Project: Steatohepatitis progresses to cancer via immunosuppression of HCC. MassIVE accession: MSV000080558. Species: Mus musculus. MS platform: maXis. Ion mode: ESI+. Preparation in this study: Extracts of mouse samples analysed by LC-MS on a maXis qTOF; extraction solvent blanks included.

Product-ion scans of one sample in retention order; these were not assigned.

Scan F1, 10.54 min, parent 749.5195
184.0758 = 0.073
200.1053 = 0.012
252.1643 = 0.010
264.2719 = 0.012
274.0597 = 0.010
284.1645 = 0.012
307.2869 = 0.010
313.2739 = 0.011
337.2420 = 0.046
349.2871 = 0.015
365.2661 = 0.022
366.2663 = 0.017
391.2822 = 0.062
407.2431 = 0.047
408.2484 = 0.013
413.2625 = 0.012
433.2275 = 0.012
435.2757 = 0.097
436.2832 = 0.029
451.8611 = 0.010
477.2831 = 0.010
695.5751 = 0.013
729.8553 = 0.010
744.5646 = 0.011
745.5361 = 0.013
745.9681 = 0.011
746.6166 = 0.023
749.5182 = 1.000

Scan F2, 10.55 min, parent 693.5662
97.1048 = 0.015
110.0736 = 0.015
189.0225 = 0.015
195.1111 = 0.016
213.0229 = 0.016
226.1923 = 0.016
299.2687 = 0.019
351.2393 = 0.023
351.2888 = 0.176
352.2928 = 0.023
353.2684 = 0.046
353.3208 = 0.038
363.2909 = 0.117
364.2847 = 0.022
365.3027 = 0.032
369.3461 = 0.023
389.7420 = 0.015
438.2130 = 0.017
492.2282 = 0.016
551.5057 = 0.016
627.3344 = 0.022
661.4750 = 0.015
677.4955 = 0.015
685.8433 = 0.019
691.3853 = 0.020
691.5143 = 0.042
691.5934 = 0.034
693.5674 = 1.000

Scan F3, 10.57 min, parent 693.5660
115.0368 = 0.015
147.1164 = 0.021
184.0753 = 0.017
238.1246 = 0.012
320.8600 = 0.013
347.2632 = 0.014
348.2671 = 0.012
351.2864 = 0.117
352.2965 = 0.019
353.2977 = 0.028
357.2807 = 0.028
363.2884 = 0.096
364.2931 = 0.019
365.3037 = 0.032
527.2593 = 0.012
534.2682 = 0.013
559.4865 = 0.013
601.5230 = 0.017
631.4926 = 0.012
634.2507 = 0.012
655.5342 = 0.016
666.0620 = 0.014
673.4211 = 0.014
690.5649 = 0.014
691.4456 = 0.016
691.4991 = 0.040
691.5566 = 0.021
693.5639 = 1.000

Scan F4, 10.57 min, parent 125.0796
84.9592 = 0.393
115.9670 = 0.606
116.9720 = 1.000

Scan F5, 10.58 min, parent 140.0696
96.0796 = 0.117
117.9601 = 0.054
126.9730 = 0.054
140.0716 = 1.000

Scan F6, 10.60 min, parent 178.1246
119.0503 = 0.067
130.0820 = 0.070
135.9231 = 0.061
136.0757 = 0.079
137.1300 = 0.091
149.0278 = 0.061
155.9646 = 0.070
155.9767 = 0.079
160.0898 = 0.064
178.1248 = 1.000

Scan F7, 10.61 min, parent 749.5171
143.0748 = 0.037
184.0741 = 0.160
185.0827 = 0.047
191.1278 = 0.037
225.0195 = 0.031
303.2661 = 0.033
337.2384 = 0.047
338.2339 = 0.050
349.2746 = 0.045
363.2894 = 0.034
365.2623 = 0.034
366.2778 = 0.040
381.2948 = 0.036
389.2961 = 0.044
390.3165 = 0.033
391.2853 = 0.066
391.3202 = 0.206
392.2923 = 0.035
392.3280 = 0.067
435.2755 = 0.166
745.6276 = 0.032
746.5082 = 0.055
746.5518 = 0.058
746.5980 = 0.141
747.5067 = 0.057
747.5779 = 0.049
747.6097 = 0.055
749.5169 = 1.000

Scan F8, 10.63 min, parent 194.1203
125.9615 = 0.074
133.0825 = 0.083
135.0537 = 0.154
143.9744 = 0.050
194.1180 = 1.000

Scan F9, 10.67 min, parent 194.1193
135.0460 = 0.344
136.0456 = 0.044
150.0573 = 0.066
150.9905 = 0.042
152.9733 = 0.069
194.1199 = 1.000

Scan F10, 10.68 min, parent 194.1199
112.0742 = 0.081
122.0857 = 0.063
135.0446 = 0.207
135.1200 = 0.073
135.9652 = 0.092
149.0212 = 0.031
153.0512 = 0.086
194.1208 = 1.000

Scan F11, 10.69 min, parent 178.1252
119.0509 = 0.264
148.0753 = 0.120
152.1089 = 0.093
155.9747 = 0.101
160.1184 = 0.047
171.9452 = 0.074
178.1240 = 1.000

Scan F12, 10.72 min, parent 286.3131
84.0782 = 0.106
121.0743 = 0.094
125.0418 = 0.058
151.0762 = 0.113
171.0589 = 0.061
192.8700 = 0.042
194.8922 = 0.074
209.1453 = 0.113
216.9264 = 0.158
228.1578 = 0.110
244.1271 = 0.081
250.2445 = 0.119
261.8727 = 0.055
266.2439 = 0.119
267.2641 = 0.071
271.2445 = 0.087
284.2968 = 0.074
286.3145 = 1.000

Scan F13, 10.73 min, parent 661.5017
186.1273 = 0.025
262.2212 = 0.022
273.7653 = 0.027
297.2450 = 0.024
308.1076 = 0.029
327.0829 = 0.034
335.2186 = 0.028
337.2368 = 0.166
338.2414 = 0.046
351.2208 = 0.023
361.2464 = 0.022
365.2655 = 0.069
378.2260 = 0.023
485.2684 = 0.023
495.2667 = 0.028
500.9442 = 0.023
551.3314 = 0.035
604.6790 = 0.024
607.3855 = 0.024
621.4291 = 0.033
623.5161 = 0.024
658.4283 = 0.035
658.5158 = 0.027
658.5608 = 0.023
659.3550 = 0.033
659.4356 = 0.048
659.4913 = 0.102
661.5007 = 1.000

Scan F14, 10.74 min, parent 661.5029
171.9965 = 0.031
185.1302 = 0.032
194.1363 = 0.029
201.1175 = 0.030
223.1415 = 0.043
280.2392 = 0.048
299.2663 = 0.054
324.2357 = 0.029
337.2373 = 0.211
338.2475 = 0.058
350.3200 = 0.037
355.2553 = 0.030
365.2702 = 0.046
366.2606 = 0.041
383.1469 = 0.039
495.2691 = 0.051
496.2766 = 0.051
520.4682 = 0.080
551.3337 = 0.061
607.3849 = 0.041
645.4697 = 0.050
658.3431 = 0.039
658.4639 = 0.058
658.5473 = 0.041
659.3613 = 0.036
659.3988 = 0.042
659.4866 = 0.140
661.5018 = 1.000

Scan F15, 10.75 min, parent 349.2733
80.9390 = 0.085
81.0701 = 0.068
123.0469 = 0.094
145.9870 = 0.028
153.1073 = 0.092
177.1663 = 0.062
184.0790 = 0.103
209.0784 = 0.053
305.1957 = 0.043
307.2045 = 0.030
329.2906 = 0.043
347.1713 = 0.030
347.2344 = 0.036
347.2744 = 0.047
347.3004 = 0.100
349.2726 = 1.000

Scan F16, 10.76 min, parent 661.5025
89.0589 = 0.060
101.0700 = 0.033
175.1528 = 0.040
184.0785 = 0.045
251.0509 = 0.061
270.3267 = 0.038
280.2390 = 0.043
327.0824 = 0.088
337.2371 = 0.365
338.2376 = 0.069
347.2589 = 0.092
355.2649 = 0.051
365.2680 = 0.039
383.1442 = 0.106
391.2109 = 0.040
401.2673 = 0.034
439.2040 = 0.127
440.1992 = 0.045
451.3544 = 0.035
537.3836 = 0.034
551.3225 = 0.073
559.8622 = 0.034
658.4755 = 0.094
658.9489 = 0.034
659.3438 = 0.062
659.4407 = 0.084
659.4672 = 0.099
661.4995 = 1.000

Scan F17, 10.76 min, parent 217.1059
83.0874 = 0.097
88.0731 = 0.046
98.9811 = 0.110
116.9721 = 0.097
136.1003 = 0.101
146.9825 = 0.097
149.0680 = 0.084
175.9460 = 0.076
189.1142 = 0.114
208.1389 = 0.072
217.1059 = 1.000

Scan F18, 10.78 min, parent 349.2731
88.1131 = 0.086
135.1174 = 0.056
177.1028 = 0.072
179.1461 = 0.092
183.1392 = 0.061
211.0659 = 0.058
227.1199 = 0.058
227.2039 = 0.064
234.0432 = 0.047
237.0017 = 0.067
241.1180 = 0.069
293.9747 = 0.053
301.1536 = 0.086
309.1318 = 0.083
309.2062 = 0.056
312.2728 = 0.047
315.1888 = 0.044
329.1870 = 0.058
330.2796 = 0.067
331.0856 = 0.058
349.2725 = 1.000

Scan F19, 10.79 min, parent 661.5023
297.2571 = 0.017
337.2376 = 0.527
338.2428 = 0.129
347.2575 = 0.109
348.2538 = 0.018
383.1447 = 0.018
495.2631 = 0.021
551.3159 = 0.019
658.4790 = 0.024
659.4756 = 0.032
661.5002 = 1.000

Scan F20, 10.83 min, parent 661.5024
337.2372 = 0.689
338.2409 = 0.098
347.2553 = 0.150
348.2636 = 0.033
383.1427 = 0.025
659.4821 = 0.023
661.5029 = 1.000

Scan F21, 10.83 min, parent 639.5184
91.0517 = 0.156
95.0879 = 0.176
109.1012 = 0.166
141.0956 = 0.171
141.1317 = 0.342
161.1341 = 0.215
201.1687 = 0.166
215.1387 = 0.161
254.1179 = 0.166
259.1917 = 0.156
261.2254 = 0.327
279.2381 = 1.000
280.2460 = 0.380
297.2512 = 0.600
306.9678 = 0.171
307.2794 = 0.156
308.2671 = 0.190
313.2728 = 0.161
315.2577 = 0.419
325.2869 = 0.527
326.2862 = 0.239
544.3719 = 0.181
622.5136 = 0.278
626.0127 = 0.171
636.4900 = 0.171
637.4291 = 0.195
637.4780 = 0.171
637.5197 = 0.166

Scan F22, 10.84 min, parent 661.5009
184.0739 = 0.020
337.2375 = 0.347
338.2418 = 0.077
339.2436 = 0.011
347.2590 = 0.077
348.2619 = 0.027
383.1446 = 0.015
439.2072 = 0.026
495.2697 = 0.012
551.3216 = 0.013
607.3787 = 0.012
658.4681 = 0.017
659.4783 = 0.030
661.5014 = 1.000

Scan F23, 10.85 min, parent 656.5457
97.0993 = 0.095
121.1007 = 0.105
125.0975 = 0.082
135.0946 = 0.075
141.1346 = 0.100
142.9823 = 0.100
173.1213 = 0.192
187.1517 = 0.152
199.0803 = 0.077
243.2137 = 0.120
261.2267 = 0.085
279.2309 = 0.382
297.2425 = 0.327
315.2587 = 0.357
319.2228 = 0.130
325.2813 = 0.214
326.3019 = 0.085
337.2367 = 1.000
338.2351 = 0.087
347.2531 = 0.167
392.6915 = 0.085
530.2879 = 0.100
557.8967 = 0.080
598.4606 = 0.080
653.4446 = 0.145
654.4490 = 0.222
654.5397 = 0.085
656.5417 = 0.142

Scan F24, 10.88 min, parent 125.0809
91.9096 = 1.000
115.9639 = 0.867
116.9672 = 0.867

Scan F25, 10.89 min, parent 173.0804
130.0594 = 0.105
137.9552 = 0.160
142.9713 = 0.115
173.0821 = 1.000

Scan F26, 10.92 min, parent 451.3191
83.0840 = 0.044
85.0995 = 0.037
86.0960 = 0.049
94.0409 = 0.038
95.0857 = 0.037
98.9853 = 0.045
109.0993 = 0.038
110.1086 = 0.056
111.1159 = 0.051
139.1550 = 0.059
144.9728 = 0.057
155.0139 = 0.662
156.0138 = 0.044
163.1141 = 0.042
183.0443 = 1.000
184.0502 = 0.056
202.1420 = 0.040
275.0582 = 0.042
279.2267 = 0.045
309.2022 = 0.037
313.2739 = 0.044
325.3087 = 0.035
349.1469 = 0.049
364.0495 = 0.040
397.2682 = 0.045
413.2427 = 0.044
433.4219 = 0.038
449.3966 = 0.045

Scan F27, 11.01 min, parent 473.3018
97.0996 = 0.051
117.0702 = 0.044
136.0640 = 0.068
148.0490 = 0.047
149.0024 = 0.051
151.0787 = 0.063
163.0783 = 0.044
173.0318 = 0.055
173.0850 = 0.055
184.0721 = 0.057
192.0513 = 0.070
194.0748 = 0.055
227.1662 = 0.059
239.2405 = 0.047
240.1020 = 0.055
275.2443 = 0.061
291.1945 = 0.063
295.2903 = 0.047
299.2634 = 0.066
382.9432 = 0.059
401.2308 = 0.097
401.8202 = 0.074
457.3001 = 0.070
458.2975 = 0.085
458.4072 = 0.089
470.3592 = 0.095
471.3091 = 0.112
473.2978 = 1.000

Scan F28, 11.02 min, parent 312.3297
88.0775 = 0.055
119.9643 = 0.026
135.1164 = 0.091
141.0138 = 0.038
165.0577 = 0.038
182.9007 = 0.032
186.0979 = 0.044
191.0113 = 0.049
211.2103 = 0.020
220.8883 = 0.032
223.2436 = 0.038
247.2524 = 0.030
265.2614 = 0.080
269.2697 = 0.026
269.9340 = 0.023
270.2930 = 0.065
271.1290 = 0.021
280.1713 = 0.053
297.2495 = 0.047
297.2857 = 0.036
308.7858 = 0.036
310.0251 = 0.036
310.3164 = 0.132
310.7283 = 0.038
312.3276 = 1.000

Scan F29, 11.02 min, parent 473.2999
97.0636 = 0.081
143.0513 = 0.084
148.9773 = 0.099
151.1132 = 0.064
169.1044 = 0.105
186.1818 = 0.073
205.0257 = 0.099
218.1447 = 0.078
223.1571 = 0.070
224.8924 = 0.087
238.2537 = 0.084
258.1864 = 0.064
267.1666 = 0.064
281.0881 = 0.084
323.2345 = 0.061
333.2788 = 0.073
340.1916 = 0.070
360.2179 = 0.064
365.2948 = 0.067
375.2468 = 0.076
393.3090 = 0.061
424.3447 = 0.061
431.3367 = 0.076
456.4174 = 0.078
457.4010 = 0.198
471.2029 = 0.070
471.4603 = 0.140
473.2989 = 1.000

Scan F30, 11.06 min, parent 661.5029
184.0078 = 0.038
245.2110 = 0.028
276.1517 = 0.029
297.2404 = 0.035
307.2951 = 0.028
315.2526 = 0.029
337.2353 = 0.099
350.3157 = 0.031
363.2534 = 0.093
364.2596 = 0.042
375.0148 = 0.028
401.3567 = 0.025
439.2169 = 0.070
495.2637 = 0.113
496.4008 = 0.028
522.4833 = 0.097
524.5094 = 0.049
551.3245 = 0.064
578.8965 = 0.032
598.4462 = 0.025
607.3940 = 0.060
625.4522 = 0.031
642.0745 = 0.026
658.5166 = 0.032
658.5576 = 0.033
659.4147 = 0.027
659.4953 = 0.070
661.5016 = 1.000

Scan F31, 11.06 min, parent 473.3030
148.9971 = 0.059
159.1111 = 0.047
166.1596 = 0.051
175.1434 = 0.068
176.9529 = 0.040
177.0335 = 0.068
183.0475 = 0.047
187.1013 = 0.055
191.1454 = 0.051
199.1200 = 0.053
274.2822 = 0.055
295.2090 = 0.051
299.2541 = 0.080
337.2191 = 0.047
365.8125 = 0.066
367.3159 = 0.076
401.2195 = 0.042
411.3133 = 0.044
413.3517 = 0.044
432.2098 = 0.070
441.2121 = 0.047
445.2611 = 0.042
457.2842 = 0.051
457.4043 = 0.152
458.4153 = 0.082
470.3606 = 0.093
471.2676 = 0.055
473.3015 = 1.000

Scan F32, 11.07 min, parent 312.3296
88.0799 = 0.026
95.0481 = 0.041
135.1159 = 0.026
143.1079 = 0.047
157.8905 = 0.049
170.0464 = 0.039
172.0916 = 0.068
175.0357 = 0.053
227.1187 = 0.047
241.1266 = 0.038
242.8364 = 0.034
245.0683 = 0.051
253.1063 = 0.041
256.2633 = 0.045
265.2595 = 0.092
266.2525 = 0.056
269.2531 = 0.039
270.2801 = 0.133
271.2889 = 0.026
281.1746 = 0.079
295.2332 = 0.028
298.7101 = 0.055
306.1295 = 0.032
310.3014 = 0.024
310.3353 = 0.073
312.3282 = 1.000

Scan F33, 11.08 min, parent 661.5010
102.0541 = 0.032
127.1189 = 0.038
205.1884 = 0.032
216.1467 = 0.031
243.1751 = 0.030
267.1743 = 0.031
279.2276 = 0.035
297.2411 = 0.051
327.2917 = 0.035
337.2346 = 0.088
363.2550 = 0.056
376.2286 = 0.032
439.2024 = 0.064
495.2704 = 0.045
496.2702 = 0.057
521.5564 = 0.032
522.4913 = 0.105
524.5131 = 0.053
542.4630 = 0.035
551.3376 = 0.064
552.3422 = 0.060
607.4096 = 0.037
658.4772 = 0.053
658.9219 = 0.034
659.4243 = 0.050
659.4769 = 0.059
659.5457 = 0.083
661.4987 = 1.000

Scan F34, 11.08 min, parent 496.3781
83.0655 = 0.083
155.0141 = 0.077
162.0986 = 0.092
175.1017 = 0.077
184.0765 = 0.127
185.0909 = 0.081
188.1053 = 0.136
200.1088 = 0.141
202.1275 = 0.090
209.1567 = 0.077
216.1383 = 0.097
218.1583 = 0.070
226.1226 = 0.090
227.1567 = 0.073
228.1409 = 0.261
230.1557 = 0.253
242.1700 = 0.134
300.2339 = 0.314
344.2328 = 0.079
372.2197 = 0.103
372.2576 = 0.653
373.2593 = 0.185
447.7783 = 0.070
449.2536 = 0.088
452.2593 = 0.077
459.4167 = 0.073
478.4529 = 0.075
496.3822 = 1.000

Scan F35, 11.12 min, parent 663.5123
170.8613 = 0.040
197.9834 = 0.031
230.1643 = 0.034
259.1829 = 0.036
357.3075 = 0.036
363.2516 = 0.037
383.1409 = 0.066
439.2046 = 0.074
495.2684 = 0.081
497.2614 = 0.031
509.6550 = 0.032
522.4880 = 0.133
523.4908 = 0.048
524.5055 = 0.094
551.3204 = 0.047
552.3370 = 0.031
601.5743 = 0.041
607.3890 = 0.067
608.4188 = 0.053
620.4301 = 0.033
660.4653 = 0.072
661.5007 = 1.000
663.5159 = 0.536

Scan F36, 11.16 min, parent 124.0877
115.9579 = 0.026
116.9723 = 0.017
124.0891 = 1.000

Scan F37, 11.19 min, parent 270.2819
83.0805 = 0.021
127.0633 = 0.023
138.0891 = 0.026
142.0734 = 0.022
149.1313 = 0.022
173.1131 = 0.031
180.0801 = 0.028
187.1115 = 0.024
190.0012 = 0.033
197.1147 = 0.026
204.0708 = 0.035
207.1113 = 0.017
207.1749 = 0.016
213.1023 = 0.016
229.2890 = 0.017
241.1578 = 0.045
250.1462 = 0.031
252.2727 = 0.023
270.2825 = 1.000

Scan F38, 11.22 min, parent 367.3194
97.0996 = 0.046
101.0611 = 0.065
177.1265 = 0.032
227.1120 = 0.048
251.0872 = 0.054
266.1205 = 0.052
294.0991 = 0.037
308.1884 = 0.041
329.2378 = 0.041
331.2860 = 0.050
337.1682 = 0.030
357.7271 = 0.043
365.1338 = 0.076
365.1871 = 0.083
365.2924 = 0.087
367.3223 = 1.000

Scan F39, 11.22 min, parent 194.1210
135.0464 = 0.286
137.0470 = 0.119
181.8235 = 0.133
182.9172 = 0.071
194.1182 = 1.000

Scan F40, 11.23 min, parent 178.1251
91.0544 = 0.065
119.0495 = 0.215
138.0997 = 0.073
150.0711 = 0.109
178.1232 = 1.000

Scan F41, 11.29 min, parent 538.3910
138.1305 = 0.047
146.0731 = 0.053
147.1245 = 0.051
153.0996 = 0.062
190.0864 = 0.047
202.1302 = 0.090
203.1314 = 0.090
211.1143 = 0.048
228.1392 = 0.100
230.1586 = 0.055
258.1870 = 1.000
259.1904 = 0.240
261.0845 = 0.055
266.1778 = 0.047
282.2870 = 0.106
299.2431 = 0.059
300.2654 = 0.053
356.2236 = 0.079
372.2527 = 0.232
373.2495 = 0.051
400.2870 = 0.564
401.2964 = 0.098
485.7485 = 0.053
486.2278 = 0.048
491.3495 = 0.050
495.2815 = 0.069
536.5809 = 0.061
538.3872 = 0.168

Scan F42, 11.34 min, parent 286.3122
85.1000 = 0.106
90.9774 = 0.062
117.9477 = 0.041
141.9941 = 0.058
168.1415 = 0.082
192.8784 = 0.058
244.1656 = 0.065
251.9033 = 0.055
261.8902 = 0.045
284.3047 = 0.188
286.3156 = 1.000

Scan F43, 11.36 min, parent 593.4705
95.0889 = 0.034
109.0997 = 0.026
135.0086 = 0.026
143.0827 = 0.027
145.0864 = 0.056
230.1817 = 0.035
257.2096 = 0.110
259.2147 = 0.031
290.2475 = 0.045
300.2904 = 0.045
301.1603 = 0.034
302.1601 = 0.058
328.3313 = 0.041
333.3497 = 0.029
337.2347 = 0.056
355.0704 = 0.036
357.0873 = 0.034
451.4426 = 0.029
478.9625 = 0.030
517.3901 = 0.030
572.3484 = 0.026
573.5087 = 0.045
590.4387 = 0.037
591.3101 = 0.026
591.3616 = 0.036
591.3984 = 0.061
591.4675 = 0.055
593.4738 = 1.000

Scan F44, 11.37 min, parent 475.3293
127.0222 = 0.037
188.1044 = 0.033
200.1067 = 0.043
202.1227 = 0.040
215.1351 = 0.211
216.1391 = 0.058
228.1460 = 0.128
231.1636 = 0.039
241.1594 = 0.031
242.1568 = 0.046
243.1748 = 0.037
257.1753 = 0.033
258.1878 = 1.000
259.1936 = 0.123
473.3043 = 0.246
473.3954 = 0.045

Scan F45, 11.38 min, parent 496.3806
81.0688 = 0.037
184.0726 = 0.040
210.1290 = 0.037
218.1540 = 0.068
226.1203 = 0.059
230.1536 = 0.057
230.2213 = 0.029
253.1514 = 0.035
254.1564 = 0.053
268.1798 = 0.035
282.1914 = 0.030
283.1909 = 0.032
300.2340 = 0.045
327.2569 = 0.031
352.2607 = 0.051
364.2323 = 0.031
382.2436 = 0.040
396.2578 = 0.031
398.2666 = 0.046
436.3199 = 0.062
437.3255 = 0.031
449.2390 = 0.035
450.3446 = 0.032
452.3159 = 0.118
480.3521 = 0.066
481.3560 = 0.033
494.3079 = 0.036
496.3791 = 1.000

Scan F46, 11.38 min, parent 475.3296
200.1125 = 0.031
215.1318 = 0.065
228.1402 = 0.110
229.1473 = 0.041
243.1643 = 0.057
258.1874 = 1.000
259.1922 = 0.224
473.3037 = 0.110
475.3253 = 0.105

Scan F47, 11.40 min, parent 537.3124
132.1060 = 0.022
142.0228 = 0.021
153.0601 = 0.025
155.0491 = 0.027
157.1024 = 0.020
159.0680 = 0.023
171.1164 = 0.027
224.1196 = 0.032
228.1378 = 0.041
247.1587 = 0.023
253.2839 = 0.028
258.1548 = 0.041
258.1854 = 0.123
263.7698 = 0.023
274.2147 = 0.021
282.2822 = 0.081
286.2249 = 0.051
299.3166 = 0.021
310.3285 = 0.036
329.2471 = 0.032
400.2869 = 0.075
406.2416 = 0.024
509.2849 = 0.023
512.3033 = 0.023
534.3864 = 0.036
534.5551 = 0.024
535.3091 = 0.029
537.3159 = 1.000

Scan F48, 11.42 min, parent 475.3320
215.1338 = 0.082
228.1428 = 0.136
242.1607 = 0.069
258.1870 = 1.000
259.1907 = 0.237
260.1958 = 0.046
434.3797 = 0.033
472.3769 = 0.042
473.3039 = 0.162

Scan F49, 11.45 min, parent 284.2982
113.0598 = 0.094
141.1639 = 0.113
167.1804 = 0.085
185.1634 = 0.117
198.1105 = 0.103
219.2132 = 0.155
226.8950 = 0.075
228.8970 = 0.103
239.1658 = 0.178
240.8740 = 0.089
243.1357 = 0.080
251.9142 = 0.108
253.9066 = 0.075
256.8903 = 0.108
261.8974 = 0.103
263.8951 = 0.160
264.2381 = 0.070
277.9156 = 0.113
281.9041 = 0.113
284.2981 = 1.000

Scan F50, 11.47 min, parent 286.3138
90.9764 = 0.079
157.0550 = 0.129
216.9301 = 0.060
220.8717 = 0.066
227.0396 = 0.038
235.8856 = 0.060
239.8840 = 0.054
242.1351 = 0.044
245.9802 = 0.060
246.9581 = 0.107
251.9122 = 0.076
252.2713 = 0.050
257.8928 = 0.088
263.8867 = 0.066
270.0653 = 0.069
270.1329 = 0.079
279.9008 = 0.047
284.3018 = 0.486
286.3112 = 1.000

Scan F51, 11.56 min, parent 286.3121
95.0516 = 0.104
96.9200 = 0.078
105.0712 = 0.108
123.1158 = 0.086
188.9225 = 0.090
195.8736 = 0.075
209.0573 = 0.067
230.8967 = 0.082
232.8763 = 0.082
233.8597 = 0.056
243.0735 = 0.082
244.1649 = 0.097
247.1239 = 0.119
261.9004 = 0.269
269.9830 = 0.082
281.9067 = 0.063
284.2676 = 0.082
284.2986 = 0.216
286.3145 = 1.000
